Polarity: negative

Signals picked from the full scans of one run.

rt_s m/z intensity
552 631.006 6.1e0
552 178.975 1.1e1
553 134.990 1.4e1
553 101.938 1.3e1
553 618.063 8.1e0
553 168.991 5.1e0
554 137.009 4.1e1
554 103.921 1.6e1
554 503.086 9.1e0
554 118.992 8.1e0
554 674.002 5.1e0
555 110.951 6.3e0
555 647.021 2.3e1
556 183.017 1.4e1
556 678.016 1.2e1
556 777.943 5.1e0
556 648.013 1.0e1
557 171.935 9.1e0
557 143.993 7.9e0
557 146.941 2.2e1
558 118.014 3.0e0
558 137.011 3.7e1
558 190.926 1.6e1
559 511.087 2.1e1
559 368.982 1.5e1
559 502.147 6.5e0
559 630.988 6.1e0
559 109.940 4.1e0
560 178.979 1.3e1
560 137.007 3.3e1
561 190.873 5.1e0
562 657.009 8.1e0
562 162.980 1.5e1
562 172.867 1.2e1
563 206.973 2.6e1
563 171.878 5.1e0
563 125.932 2.9e1
564 114.937 1.8e1
564 134.990 1.5e1
564 187.980 9.1e0
